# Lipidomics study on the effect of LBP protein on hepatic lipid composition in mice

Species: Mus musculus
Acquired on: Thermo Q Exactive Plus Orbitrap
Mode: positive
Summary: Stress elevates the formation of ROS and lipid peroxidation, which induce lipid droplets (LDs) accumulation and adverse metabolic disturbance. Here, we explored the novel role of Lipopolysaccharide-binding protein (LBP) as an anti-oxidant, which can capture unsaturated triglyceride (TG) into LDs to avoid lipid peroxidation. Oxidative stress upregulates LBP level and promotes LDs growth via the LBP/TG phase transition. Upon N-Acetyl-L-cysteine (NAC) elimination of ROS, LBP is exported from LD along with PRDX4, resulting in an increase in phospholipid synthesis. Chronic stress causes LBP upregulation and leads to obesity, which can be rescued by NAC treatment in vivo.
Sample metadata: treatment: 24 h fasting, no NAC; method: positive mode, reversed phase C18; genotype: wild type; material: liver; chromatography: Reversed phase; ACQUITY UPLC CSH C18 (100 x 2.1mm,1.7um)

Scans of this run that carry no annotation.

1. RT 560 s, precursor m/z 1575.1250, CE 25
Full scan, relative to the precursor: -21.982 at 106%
strong (>30%): 184.0730
medium (5-30%): 834.6002 810.6012
weak (<5%): 86.0968 185.0764 623.5020 124.9997 794.6050 768.5881 808.5823 784.5813 782.5681

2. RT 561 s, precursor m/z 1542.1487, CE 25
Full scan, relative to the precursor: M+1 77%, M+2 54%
strong (>30%): 184.0729
medium (5-30%): 758.5676 784.5829
weak (<5%): 185.0762 86.0968 1542.1527 124.9997 198.0885 772.5836 773.5854 769.5913 186.0771 774.5882

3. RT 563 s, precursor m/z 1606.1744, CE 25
strong (>30%): 184.0727
medium (5-30%): 835.6019 185.0759 772.5834 834.5987 773.5864
weak (<5%): 86.0967 124.9996 198.0884

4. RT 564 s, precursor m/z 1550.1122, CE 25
strong (>30%): 184.0728
medium (5-30%): 834.5988
weak (<5%): 784.5830 86.0968 124.9996

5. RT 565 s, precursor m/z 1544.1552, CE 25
strong (>30%): 184.0728
medium (5-30%): 772.5831 773.5865 185.0762
weak (<5%): 86.0967 198.0884 124.9995

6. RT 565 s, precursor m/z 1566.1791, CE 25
strong (>30%): 184.0729
medium (5-30%): 794.6030 772.5835
weak (<5%): 1566.1702 86.0967 185.0760 124.9997 198.0887 834.5970

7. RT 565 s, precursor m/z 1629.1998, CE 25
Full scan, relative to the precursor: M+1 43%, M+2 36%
strong (>30%): 184.0728
medium (5-30%): 794.6034 795.6069 185.0761
weak (<5%): 835.6031 86.0968 834.5988 1629.1987 198.0887 124.9997 104.1072

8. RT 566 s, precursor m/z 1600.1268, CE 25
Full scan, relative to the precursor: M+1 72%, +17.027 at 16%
strong (>30%): 184.0728
medium (5-30%): 834.5988
weak (<5%): 86.0968 124.9997

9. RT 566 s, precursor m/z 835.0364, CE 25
strong (>30%): 184.0729
medium (5-30%): 86.0968
weak (<5%): 124.9997

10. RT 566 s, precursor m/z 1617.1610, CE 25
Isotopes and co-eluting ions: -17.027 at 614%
strong (>30%): 184.0729
medium (5-30%): 835.6025 782.5677 185.0762 834.5997 783.5717
weak (<5%): 86.0968 1617.1641 124.9997 198.0884

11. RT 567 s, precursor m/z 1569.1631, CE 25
strong (>30%): 184.0729
medium (5-30%): 185.0763 1569.1633 835.6028 734.5678 834.5991
weak (<5%): 735.5711 86.0968 124.9996 198.0885 811.6004

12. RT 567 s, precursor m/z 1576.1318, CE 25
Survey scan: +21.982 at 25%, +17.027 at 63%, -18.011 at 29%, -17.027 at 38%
strong (>30%): 184.0728
medium (5-30%): 835.6021 834.5991 185.0761
weak (<5%): 86.0968 124.9997

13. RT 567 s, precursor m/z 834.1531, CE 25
strong (>30%): 184.0729
weak (<5%): 86.0968 124.9998

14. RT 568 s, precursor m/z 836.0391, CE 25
strong (>30%): 184.0728
medium (5-30%): 185.0762 86.0967
weak (<5%): 124.9996

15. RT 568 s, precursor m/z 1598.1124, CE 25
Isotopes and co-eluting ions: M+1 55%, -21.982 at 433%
strong (>30%): 184.0728
medium (5-30%): 834.5985
weak (<5%): 86.0967 856.5814 673.5153 797.5065 124.9996

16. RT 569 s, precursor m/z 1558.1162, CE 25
strong (>30%): 184.0726
medium (5-30%): 834.5975
weak (<5%): 86.0967 124.9996

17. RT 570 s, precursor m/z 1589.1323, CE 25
strong (>30%): 184.0727
medium (5-30%): 835.6013 834.5986 185.0760
weak (<5%): 86.0967 124.9996

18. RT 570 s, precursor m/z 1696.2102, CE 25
strong (>30%): 184.0727
medium (5-30%): 185.0761 835.6011 861.6168
weak (<5%): 86.0967 834.5970 862.6201 860.6143 836.6042 1696.2039 198.0884 124.9996 772.5814 186.0768 104.1069 651.5322 184.1117

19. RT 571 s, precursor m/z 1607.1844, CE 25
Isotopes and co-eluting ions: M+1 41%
strong (>30%): 184.0727
medium (5-30%): 835.6016 772.5833 185.0760 834.5984 773.5861
weak (<5%): 86.0967 1607.1781 198.0884 124.9995

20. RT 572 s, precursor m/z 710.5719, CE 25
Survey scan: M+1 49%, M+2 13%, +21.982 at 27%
strong (>30%): 228.1613 228.1386 350.8481 274.7244 666.1097 148.9306

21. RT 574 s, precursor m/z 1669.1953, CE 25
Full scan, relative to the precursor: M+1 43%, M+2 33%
strong (>30%): 184.0730
medium (5-30%): 834.5996 835.6030 185.0763
weak (<5%): 86.0969 1669.1981 124.9997 198.0888

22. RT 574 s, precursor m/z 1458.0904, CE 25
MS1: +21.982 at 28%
strong (>30%): 184.0730
medium (5-30%): 734.5682
weak (<5%): 86.0969 124.9997

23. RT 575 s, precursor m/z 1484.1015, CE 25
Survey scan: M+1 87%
strong (>30%): 184.0729
medium (5-30%): 734.5679
weak (<5%): 86.0968 124.9997

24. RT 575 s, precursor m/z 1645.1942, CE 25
strong (>30%): 184.0729
medium (5-30%): 835.6028 810.5986 834.5992 811.6033 185.0763
weak (<5%): 86.0968 1645.1949 198.0889 124.9996 104.1072

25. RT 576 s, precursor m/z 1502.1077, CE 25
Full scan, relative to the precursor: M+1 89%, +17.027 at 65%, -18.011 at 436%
strong (>30%): 184.0729
medium (5-30%): 734.5680
weak (<5%): 86.0968 185.0762 735.5709 768.5905 760.5831 736.5748 124.9995

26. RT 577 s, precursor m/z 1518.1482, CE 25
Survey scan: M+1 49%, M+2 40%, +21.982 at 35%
strong (>30%): 184.0728
medium (5-30%): 758.5669 760.5833
weak (<5%): 1518.1425 784.5812 734.5684 86.0968 185.0760 783.5704 198.0886 124.9997 735.5709 782.5659 146.9814 104.1071

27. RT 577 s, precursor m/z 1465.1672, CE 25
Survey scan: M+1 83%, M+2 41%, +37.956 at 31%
strong (>30%): 184.0728
medium (5-30%): 734.5679 731.6050
weak (<5%): 1465.1674 86.0968 104.1071 124.9996 917.6334 198.0887

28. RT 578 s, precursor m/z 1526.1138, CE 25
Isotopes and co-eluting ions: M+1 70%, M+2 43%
strong (>30%): 184.0728
medium (5-30%): 734.5676
weak (<5%): 760.5832 86.0968 185.0761 124.9996 761.5887

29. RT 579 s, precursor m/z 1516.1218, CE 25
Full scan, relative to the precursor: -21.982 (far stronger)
strong (>30%): 184.0728
medium (5-30%): 782.5657 756.5497 146.9813 185.0762 761.5867 86.0967 734.5678
weak (<5%): 760.5832 1516.1285 723.4929 599.4997 697.4766 762.5887 573.4836 651.5335 198.0888 551.5010

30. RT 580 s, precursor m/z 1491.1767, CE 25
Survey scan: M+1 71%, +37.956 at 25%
strong (>30%): 184.0728
medium (5-30%): 760.5833
weak (<5%): 731.6049 86.0967 1491.1797 104.1071 124.9996 943.6484 198.0884

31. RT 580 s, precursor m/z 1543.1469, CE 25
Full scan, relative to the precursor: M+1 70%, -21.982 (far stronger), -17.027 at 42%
strong (>30%): 184.0728
medium (5-30%): 782.5659 783.5690 146.9813 599.4998 1543.1472 86.0967 723.4924 185.0762 761.5865 760.5829 600.5034 724.4951
weak (<5%): 198.0885 577.5167 578.5208 124.9994 104.1072

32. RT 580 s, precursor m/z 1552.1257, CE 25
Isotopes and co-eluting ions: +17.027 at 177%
strong (>30%): 184.0728
medium (5-30%): 760.5831
weak (<5%): 86.0967 124.9996 761.5841 185.0761

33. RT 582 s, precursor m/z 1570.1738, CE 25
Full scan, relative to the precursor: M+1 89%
strong (>30%): 184.0728
medium (5-30%): 760.5835 810.5990
weak (<5%): 1570.1772 86.0968 198.0886 124.9997 104.1071

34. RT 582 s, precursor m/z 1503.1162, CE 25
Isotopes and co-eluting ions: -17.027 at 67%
strong (>30%): 184.0729
medium (5-30%): 761.5874 760.5838 185.0763
weak (<5%): 86.0968 124.9998

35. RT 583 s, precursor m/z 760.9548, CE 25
strong (>30%): 184.0730
weak (<5%): 86.0968 124.9997

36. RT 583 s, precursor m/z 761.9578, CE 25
strong (>30%): 184.0729
medium (5-30%): 185.0762
weak (<5%): 86.0968 124.9997

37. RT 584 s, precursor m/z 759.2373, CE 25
strong (>30%): 184.0730
medium (5-30%): 185.0764
weak (<5%): 86.0968 124.9999

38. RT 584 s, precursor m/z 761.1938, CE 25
strong (>30%): 184.0730
medium (5-30%): 185.0764
weak (<5%): 86.0968 124.9996 184.1119

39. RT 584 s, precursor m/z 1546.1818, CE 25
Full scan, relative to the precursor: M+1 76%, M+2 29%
strong (>30%): 184.0729
medium (5-30%): 760.5836 786.5991 1546.1740
weak (<5%): 86.0968 185.0761 198.0887 811.6024 735.5714 124.9996 734.5681 812.6044 184.1117

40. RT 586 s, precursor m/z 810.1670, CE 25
strong (>30%): 184.0730
weak (<5%): 86.0968 124.9997

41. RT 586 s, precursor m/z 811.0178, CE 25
strong (>30%): 184.0730
medium (5-30%): 86.0968
weak (<5%): 124.9997

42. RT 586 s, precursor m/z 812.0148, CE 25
strong (>30%): 184.0730
medium (5-30%): 185.0763
weak (<5%): 86.0968 124.9997

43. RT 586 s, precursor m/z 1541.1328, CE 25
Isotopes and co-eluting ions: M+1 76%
strong (>30%): 184.0730
medium (5-30%): 811.6025 810.5997 185.0764
weak (<5%): 86.0968 124.9997

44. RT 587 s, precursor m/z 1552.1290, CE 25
strong (>30%): 184.0728
medium (5-30%): 760.5829
weak (<5%): 86.0968 124.9996

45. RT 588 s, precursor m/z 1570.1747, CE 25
strong (>30%): 184.0729
medium (5-30%): 810.5994 760.5837 1570.1776
weak (<5%): 86.0968 198.0887 124.9997 104.1072

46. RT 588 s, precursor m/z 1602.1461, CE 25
strong (>30%): 184.0730
medium (5-30%): 810.5999 811.6028 185.0763
weak (<5%): 86.0969 124.9998 184.1118

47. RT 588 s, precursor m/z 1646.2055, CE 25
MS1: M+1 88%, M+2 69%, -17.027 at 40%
strong (>30%): 184.0729
medium (5-30%): 836.6151 810.5997
weak (<5%): 86.0969 1646.2094 124.9998 198.0888 104.1072

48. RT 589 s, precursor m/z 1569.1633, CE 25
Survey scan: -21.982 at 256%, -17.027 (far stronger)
strong (>30%): 184.0730
medium (5-30%): 651.5337 185.0763 810.5999 811.6022 758.5680
weak (<5%): 759.5718 1569.1641 86.0968 124.9997 198.0886 104.1073

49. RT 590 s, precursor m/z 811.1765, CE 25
strong (>30%): 184.0730
medium (5-30%): 185.0763
weak (<5%): 86.0968 124.9997

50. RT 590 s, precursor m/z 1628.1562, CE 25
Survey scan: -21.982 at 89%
strong (>30%): 184.0728
medium (5-30%): 836.6141
weak (<5%): 810.5994 86.0968 124.9996 651.5333

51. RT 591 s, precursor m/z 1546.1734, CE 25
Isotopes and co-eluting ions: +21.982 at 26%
strong (>30%): 184.0729
medium (5-30%): 786.5992 760.5834
weak (<5%): 1546.1774 86.0968 198.0887 124.9997 185.0761 104.1071

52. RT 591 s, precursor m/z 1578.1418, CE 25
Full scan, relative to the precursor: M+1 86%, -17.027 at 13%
strong (>30%): 184.0729
medium (5-30%): 786.5989
weak (<5%): 86.0968 124.9997

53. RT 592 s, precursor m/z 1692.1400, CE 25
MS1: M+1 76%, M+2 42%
strong (>30%): 627.5332
medium (5-30%): 341.3040 220.0364 846.5625
weak (<5%): 274.0678 203.1790 900.5933 158.0808 176.0913 95.0858 651.5342 81.0703 119.0855 269.2255 91.0545 238.0468 133.1010 109.1012

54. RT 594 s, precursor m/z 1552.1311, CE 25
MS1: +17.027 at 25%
strong (>30%): 184.0728
medium (5-30%): 760.5827
weak (<5%): 86.0968 124.9996

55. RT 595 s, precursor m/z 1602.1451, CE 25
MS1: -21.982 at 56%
strong (>30%): 184.0729
medium (5-30%): 810.5991 811.6019 185.0760
weak (<5%): 86.0968 124.9997

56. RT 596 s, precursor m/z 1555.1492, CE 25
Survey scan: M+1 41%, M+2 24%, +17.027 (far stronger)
strong (>30%): 184.0728
medium (5-30%): 787.6020 786.5990 185.0761
weak (<5%): 86.0968 124.9996

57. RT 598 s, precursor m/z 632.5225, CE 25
strong (>30%): 313.2728
medium (5-30%): 337.2728 201.1633 335.2571 95.0858 597.4891 359.2567 267.2103 81.0702 109.1013 121.1012 285.2177 131.0857 93.0702 135.1162 83.0857 161.1321 159.1163

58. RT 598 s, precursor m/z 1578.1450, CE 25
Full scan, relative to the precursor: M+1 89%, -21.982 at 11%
strong (>30%): 184.0729
medium (5-30%): 786.5993 787.6023 185.0760
weak (<5%): 86.0968 124.9997

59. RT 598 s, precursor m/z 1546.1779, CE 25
strong (>30%): 184.0728
medium (5-30%): 787.6022 760.5834 185.0760 761.5870 786.5993
weak (<5%): 86.0968 198.0886 124.9997

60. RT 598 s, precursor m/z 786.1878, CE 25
strong (>30%): 184.0729
weak (<5%): 86.0968 124.9997

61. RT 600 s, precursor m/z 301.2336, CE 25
strong (>30%): 110.9392 113.0828 197.2192

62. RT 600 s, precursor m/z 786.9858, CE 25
strong (>30%): 184.0729
weak (<5%): 86.0968 124.9997

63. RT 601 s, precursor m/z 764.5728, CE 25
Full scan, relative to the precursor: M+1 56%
strong (>30%): 102.1279
medium (5-30%): 623.5026
weak (<5%): 184.0733

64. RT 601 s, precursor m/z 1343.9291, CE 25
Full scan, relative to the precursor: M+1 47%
strong (>30%): 663.4526 664.4559 607.3900 551.3271 608.3934 552.3306 495.2648
medium (5-30%): 496.2679
weak (<5%): 439.2015 440.2053 301.2357 166.1058 165.8549

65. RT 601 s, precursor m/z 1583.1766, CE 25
strong (>30%): 184.0729
medium (5-30%): 786.5987 787.6022 185.0764
weak (<5%): 86.0968 502.3280 808.5782 651.5328 124.9997 198.0887 625.5156 186.0775 1583.1620 506.3575 788.6049 749.5087

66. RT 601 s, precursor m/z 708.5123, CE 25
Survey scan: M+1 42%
strong (>30%): 551.3273 607.3900 495.2649 663.4526
medium (5-30%): 439.2024
weak (<5%): 387.2880 361.2712 363.2878 203.1793 81.0704 93.0702 133.1007 119.0856 95.0859 131.0850 91.0541 107.0853 105.0696

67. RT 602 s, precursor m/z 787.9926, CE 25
strong (>30%): 184.0729
medium (5-30%): 185.0763
weak (<5%): 86.0968 124.9997

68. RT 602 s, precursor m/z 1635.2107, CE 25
strong (>30%): 184.0728
medium (5-30%): 849.6177 185.0762 786.5990 848.6151
weak (<5%): 787.6020 86.0968 1635.2118 124.9996 198.0886

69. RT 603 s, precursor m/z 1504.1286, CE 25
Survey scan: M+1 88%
strong (>30%): 184.0728
medium (5-30%): 786.5986
weak (<5%): 86.0968 124.9996

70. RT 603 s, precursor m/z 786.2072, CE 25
strong (>30%): 184.0729
weak (<5%): 86.0968 124.9998

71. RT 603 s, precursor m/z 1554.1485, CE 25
strong (>30%): 184.0728
medium (5-30%): 786.5988 787.6019 185.0758
weak (<5%): 86.0968 124.9996

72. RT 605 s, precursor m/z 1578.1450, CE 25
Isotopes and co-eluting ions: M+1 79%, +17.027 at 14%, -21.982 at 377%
strong (>30%): 184.0729
medium (5-30%): 810.5987 811.6019 185.0762
weak (<5%): 786.5992 787.6027 86.0968 124.9997

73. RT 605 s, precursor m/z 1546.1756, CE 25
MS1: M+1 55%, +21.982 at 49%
strong (>30%): 184.0729
medium (5-30%): 786.5992 760.5831 1546.1750
weak (<5%): 86.0968 185.0763 198.0887 124.9996 787.6028 759.5729

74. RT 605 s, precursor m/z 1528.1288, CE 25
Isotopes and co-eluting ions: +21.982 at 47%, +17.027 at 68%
strong (>30%): 184.0728
medium (5-30%): 760.5831 761.5865 185.0762
weak (<5%): 86.0968 124.9996 811.6021 810.5967
